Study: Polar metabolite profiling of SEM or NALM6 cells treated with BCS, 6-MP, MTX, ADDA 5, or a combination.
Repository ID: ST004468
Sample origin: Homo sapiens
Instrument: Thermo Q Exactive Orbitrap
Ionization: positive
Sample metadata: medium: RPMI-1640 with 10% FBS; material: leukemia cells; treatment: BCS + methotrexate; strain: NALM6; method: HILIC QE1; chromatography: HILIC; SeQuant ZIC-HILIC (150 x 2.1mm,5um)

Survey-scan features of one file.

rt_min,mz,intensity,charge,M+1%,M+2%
15.65,177.127,3.9e4,-,-,-
15.65,182.009,3.6e4,-,-,-
15.65,172.169,3.4e4,-,-,-
15.65,180.102,3.3e4,-,-,-
15.65,233.084,3.3e4,-,-,-
15.65,120.023,3.0e4,-,-,-
15.70,237.169,4.5e4,-,-,-
15.70,140.959,4.3e4,-,-,-
15.70,804.955,4.0e4,1,67,-
15.70,110.071,3.7e4,-,-,-
15.70,201.123,3.6e4,-,-,-
15.70,136.075,3.4e4,-,-,-
15.70,186.039,3.3e4,-,-,-
15.73,98.071,2.8e5,-,-,-
15.73,99.079,1.7e5,-,-,-
15.73,449.337,9.9e4,-,-,-
15.73,76.039,7.3e4,-,-,-
15.73,710.077,6.8e4,-,-,-
15.73,709.790,5.1e4,-,-,-
15.73,825.934,4.7e4,-,-,-
15.73,221.055,4.4e4,-,-,-
15.73,126.066,4.3e4,-,-,-
15.73,208.045,3.7e4,-,-,-
15.73,167.034,3.7e4,-,-,-
15.73,322.031,3.6e4,-,-,-
15.73,167.106,3.1e4,-,-,-
15.73,282.221,3.1e4,-,-,-
15.76,118.122,3.4e4,-,-,-
15.78,709.933,6.5e4,-,-,-
15.81,798.997,5.2e5,1,38,26
15.81,803.953,1.3e5,-,-,-
15.81,100.075,4.3e4,-,-,-
15.81,238.166,3.8e4,-,-,-
15.81,198.055,3.4e4,-,-,-
15.84,230.027,5.8e4,-,-,-
15.84,257.967,3.9e4,-,-,-
15.84,193.133,3.5e4,-,-,-
15.84,190.034,3.4e4,-,-,-
15.84,151.021,3.3e4,-,-,-
15.84,252.105,3.2e4,-,-,-
15.92,193.122,3.7e4,-,-,-
15.95,157.028,3.1e4,-,-,-
15.98,419.112,3.4e4,-,-,-
15.98,311.944,3.1e4,-,-,-
15.98,202.921,3.0e4,-,-,-
15.98,295.211,3.0e4,-,-,-
16.00,164.082,3.0e4,-,-,-
16.03,123.091,5.3e4,-,-,-
16.03,174.112,3.1e4,-,-,-
16.09,167.034,3.2e4,-,-,-
16.09,178.061,2.9e4,-,-,-
16.11,192.076,3.3e4,-,-,-
16.14,322.031,3.8e4,-,-,-
16.19,237.108,5.6e4,-,-,-
16.19,293.004,3.5e4,-,-,-
16.22,194.045,3.5e4,-,-,-
16.25,451.010,4.6e4,-,-,-
16.25,102.013,3.5e4,-,-,-
16.25,182.117,3.5e4,-,-,-
16.25,358.367,3.3e4,-,-,-
16.25,233.967,3.1e4,-,-,-
16.25,186.112,3.0e4,-,-,-
16.28,298.994,4.2e4,-,-,-
16.28,338.341,3.5e4,-,-,-
16.28,438.840,3.2e4,-,-,-
16.28,445.382,3.1e4,-,-,-
16.28,130.086,3.0e4,-,-,-
16.28,168.029,2.9e4,-,-,-
16.30,237.169,3.5e4,-,-,-
16.30,172.060,3.2e4,-,-,-
16.30,196.133,3.1e4,-,-,-
16.33,118.090,3.9e4,-,-,-
16.33,282.221,3.6e4,-,-,-
16.33,211.078,3.4e4,-,-,-
16.36,96.044,4.0e4,-,-,-
16.36,180.174,3.2e4,-,-,-
16.36,118.050,3.1e4,-,-,-
16.39,130.097,4.4e4,-,-,-
16.41,186.944,3.9e4,-,-,-
16.41,145.108,3.8e4,-,-,-
16.41,189.196,3.7e4,-,-,-
16.41,277.179,3.0e4,-,-,-
16.44,162.087,5.3e4,-,-,-
16.52,421.000,2.6e5,1,19,-
16.52,425.955,9.3e4,-,-,-
16.52,149.059,3.9e4,-,-,-
16.52,195.138,3.4e4,-,-,-
16.52,400.885,3.2e4,-,-,-
16.52,237.993,3.1e4,-,-,-
16.55,447.937,6.6e4,-,-,-
16.55,167.034,3.9e4,-,-,-
16.55,173.117,3.6e4,-,-,-
16.58,157.028,3.1e4,-,-,-
16.58,377.984,3.1e4,-,-,-
16.60,119.081,9.3e4,-,-,-
16.60,709.791,6.9e4,-,-,-
16.60,160.133,4.2e4,-,-,-
16.60,270.242,3.8e4,-,-,-
16.60,325.143,3.2e4,-,-,-
16.60,182.117,3.2e4,-,-,-
16.60,140.070,3.1e4,-,-,-
16.63,390.877,3.7e4,-,-,-
16.63,300.216,3.6e4,-,-,-
16.63,168.102,3.4e4,-,-,-
16.63,190.034,3.3e4,-,-,-
16.63,196.169,3.0e4,-,-,-
16.66,448.232,4.1e4,-,-,-
16.66,144.076,3.8e4,-,-,-
16.66,102.013,3.7e4,-,-,-
16.66,237.169,3.5e4,-,-,-
16.69,256.263,2.9e4,-,-,-
16.71,272.185,3.5e4,-,-,-
16.74,209.153,3.7e4,-,-,-
16.77,125.038,3.3e4,-,-,-
16.80,621.317,5.1e4,-,-,-
16.80,113.034,3.1e4,-,-,-
16.82,145.060,1.1e5,-,-,-
16.82,100.039,3.5e4,-,-,-
16.82,300.216,3.2e4,-,-,-
16.82,158.986,3.1e4,-,-,-
16.85,177.087,2.0e5,-,-,-
16.85,176.103,1.5e5,-,-,-
16.85,164.074,1.1e5,-,-,-
16.85,227.127,4.1e4,-,-,-
16.85,199.169,4.0e4,-,-,-
16.85,118.090,4.0e4,-,-,-
16.85,192.076,3.9e4,-,-,-
16.85,168.029,3.7e4,-,-,-
16.85,243.206,3.3e4,-,-,-
16.85,182.009,3.1e4,-,-,-
16.88,452.246,4.2e4,-,-,-
16.88,170.044,3.5e4,-,-,-
16.88,113.115,3.0e4,-,-,-
16.88,146.117,2.9e4,-,-,-
16.90,168.102,3.2e4,-,-,-
16.96,270.242,3.6e4,-,-,-
16.96,166.013,3.5e4,-,-,-
16.96,218.948,3.0e4,-,-,-
16.99,238.180,4.2e4,-,-,-
17.07,252.144,3.1e4,-,-,-
17.07,237.169,3.0e4,-,-,-
17.10,201.123,4.7e4,-,-,-
17.10,121.028,4.5e4,-,-,-
17.10,354.151,3.8e4,-,-,-
17.10,338.034,3.7e4,-,-,-
17.10,113.034,3.3e4,-,-,-
17.12,196.169,3.9e4,-,-,-
17.12,219.982,3.3e4,-,-,-
17.12,508.002,3.2e4,-,-,-
17.12,322.031,3.1e4,-,-,-
17.15,157.170,4.4e4,-,-,-
17.15,143.045,4.0e4,-,-,-
17.15,136.075,3.8e4,-,-,-
17.15,222.112,3.6e4,-,-,-
17.15,158.986,3.3e4,-,-,-
17.15,168.069,3.2e4,-,-,-
17.18,168.946,3.9e4,-,-,-
17.18,299.073,3.7e4,-,-,-
17.18,168.102,3.0e4,-,-,-
17.21,153.000,3.6e4,-,-,-
17.21,227.127,2.9e4,-,-,-
17.23,352.971,3.5e4,-,-,-
17.23,427.166,3.4e4,-,-,-
17.29,282.221,3.2e4,-,-,-
17.32,326.105,3.9e4,-,-,-
17.32,293.988,3.8e4,-,-,-
17.34,248.091,3.6e4,-,-,-
17.34,273.167,3.6e4,-,-,-
